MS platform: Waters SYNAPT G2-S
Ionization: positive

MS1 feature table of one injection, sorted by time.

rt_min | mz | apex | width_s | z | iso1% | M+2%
7.33 | 585.2865 | 6.2e2 | 49 | - | - | -
7.33 | 335.1676 | 6.0e2 | 103 | - | - | -
7.33 | 254.1862 | 5.5e2 | 57 | - | - | -
7.33 | 215.1255 | 5.4e2 | 41 | - | - | -
7.33 | 719.5182 | 5.3e2 | 36 | - | - | -
7.33 | 191.0554 | 5.1e2 | 25 | - | - | -
7.33 | 371.0652 | 5.1e2 | 34 | - | - | -
7.33 | 198.1589 | 4.8e2 | 46 | - | - | -
7.41 | 327.1932 | 1.4e3 | 25 | - | - | -
7.41 | 801.6283 | 1.4e3 | 66 | 1 | 64 | -
7.41 | 166.1071 | 1.3e3 | 37 | - | - | -
7.41 | 126.1278 | 1.2e3 | 46 | - | - | -
7.41 | 750.5205 | 1.2e3 | 50 | 1 | 68 | -
7.41 | 203.1498 | 1.2e3 | 54 | - | - | -
7.41 | 312.2250 | 1.1e3 | 24 | - | - | -
7.41 | 817.6452 | 1.1e3 | 41 | - | - | -
7.41 | 787.6227 | 1.1e3 | 46 | - | - | -
7.41 | 218.1861 | 1.0e3 | 37 | - | - | -
7.41 | 276.1566 | 1.0e3 | 32 | - | - | -
7.41 | 775.6153 | 9.8e2 | 46 | - | - | -
7.41 | 787.5924 | 9.6e2 | 74 | - | - | -
7.41 | 146.1649 | 9.5e2 | 41 | - | - | -
7.41 | 804.6572 | 8.2e2 | 41 | - | - | -
7.41 | 283.0486 | 8.1e2 | 53 | - | - | -
7.41 | 504.1044 | 8.1e2 | 34 | - | - | -
7.41 | 489.3137 | 8.0e2 | 81 | - | - | -
7.41 | 381.1090 | 7.7e2 | 24 | - | - | -
7.41 | 782.1417 | 7.4e2 | 20 | - | - | -
7.41 | 185.1650 | 6.6e2 | 49 | - | - | -
7.41 | 365.2751 | 6.3e2 | 57 | - | - | -
7.41 | 317.2165 | 5.9e2 | 25 | - | - | -
7.41 | 252.1940 | 5.9e2 | 37 | - | - | -
7.41 | 813.5956 | 5.5e2 | 49 | - | - | -
7.41 | 116.0705 | 5.4e2 | 41 | - | - | -
7.41 | 365.1341 | 5.2e2 | 34 | - | - | -
7.47 | 187.1443 | 1.3e3 | 20 | - | - | -
7.47 | 830.6690 | 1.3e3 | 71 | - | - | -
7.47 | 221.0839 | 1.2e3 | 54 | - | - | -
7.47 | 125.1108 | 1.2e3 | 25 | - | - | -
7.47 | 331.2081 | 1.1e3 | 140 | - | - | -
7.47 | 353.2184 | 1.1e3 | 81 | - | - | -
7.47 | 307.2014 | 1.1e3 | 73 | - | - | -
7.47 | 138.0912 | 1.1e3 | 49 | - | - | -
7.47 | 199.1305 | 1.1e3 | 37 | - | - | -
7.47 | 291.0848 | 1.0e3 | 44 | - | - | -
7.47 | 431.0851 | 8.8e2 | 54 | - | - | -
7.47 | 206.1390 | 8.3e2 | 29 | - | - | -
7.47 | 132.1018 | 8.3e2 | 41 | - | - | -
7.47 | 835.5902 | 8.1e2 | 57 | - | - | -
7.47 | 209.1282 | 7.6e2 | 29 | - | - | -
7.47 | 179.1179 | 7.2e2 | 42 | - | - | -
7.47 | 734.5367 | 6.8e2 | 29 | - | - | -
7.47 | 155.1178 | 6.8e2 | 50 | - | - | -
7.47 | 708.5054 | 6.8e2 | 34 | - | - | -
7.47 | 305.1849 | 6.5e2 | 37 | - | - | -
7.47 | 184.0908 | 5.9e2 | 32 | - | - | -
7.47 | 210.1119 | 5.7e2 | 37 | - | - | -
7.55 | 276.1418 | 1.1e3 | 37 | - | - | -
7.55 | 459.2784 | 9.0e2 | 161 | - | - | -
7.55 | 170.1360 | 8.4e2 | 69 | - | - | -
7.55 | 290.1739 | 7.5e2 | 37 | - | - | -
7.55 | 262.1299 | 7.3e2 | 24 | - | - | -
7.55 | 264.1936 | 7.0e2 | 49 | - | - | -
7.55 | 487.5039 | 6.6e2 | 17 | - | - | -
7.55 | 243.2163 | 6.6e2 | 69 | - | - | -
7.61 | 551.6317 | 6.8e2 | 29 | - | - | -
7.69 | 831.6924 | 6.2e2 | 32 | - | - | -
7.69 | 723.5128 | 5.5e2 | 33 | - | - | -
7.69 | 126.0219 | 4.7e2 | 207 | - | - | -
7.69 | 374.3397 | 4.3e2 | 49 | - | - | -
7.69 | 466.3443 | 3.8e2 | 25 | - | - | -
7.74 | 120.9822 | 1.4e3 | 37 | - | - | -
7.74 | 752.2326 | 1.0e3 | 40 | - | - | -
7.74 | 379.2304 | 8.5e2 | 28 | - | - | -
7.74 | 815.6284 | 4.4e2 | 25 | - | - | -
7.74 | 814.6163 | 4.3e2 | 33 | - | - | -
7.74 | 802.6281 | 4.1e2 | 25 | - | - | -
7.80 | 182.1903 | 7.2e2 | 148 | - | - | -
7.80 | 376.3548 | 4.4e2 | 17 | - | - | -
7.88 | 178.8731 | 1.3e3 | 123 | - | - | -
7.88 | 144.9274 | 1.2e3 | 123 | - | - | -
7.88 | 483.2150 | 8.0e2 | 123 | - | - | -
7.88 | 752.2219 | 6.4e2 | 28 | - | - | -
7.88 | 613.1524 | 6.4e2 | 25 | - | - | -
7.88 | 125.0256 | 5.2e2 | 37 | - | - | -
7.88 | 311.2922 | 4.3e2 | 29 | - | - | -
7.88 | 400.8917 | 4.1e2 | 29 | - | - | -
7.94 | 162.8992 | 8.5e2 | 118 | - | - | -
7.94 | 383.2458 | 7.6e2 | 17 | - | - | -
7.94 | 842.6639 | 5.9e2 | 29 | - | - | -
7.94 | 206.1393 | 5.8e2 | 45 | - | - | -
7.94 | 839.6448 | 5.8e2 | 24 | - | - | -
7.94 | 266.1590 | 5.7e2 | 54 | - | - | -
7.94 | 338.9667 | 5.3e2 | 33 | - | - | -
7.94 | 186.1595 | 5.3e2 | 25 | - | - | -
7.94 | 160.1806 | 5.1e2 | 42 | - | - | -
7.94 | 268.2998 | 3.1e2 | 25 | - | - | -
8.02 | 126.1275 | 1.2e3 | 32 | - | - | -
8.02 | 385.2798 | 1.2e3 | 29 | - | - | -
8.02 | 240.9864 | 7.0e2 | 33 | - | - | -
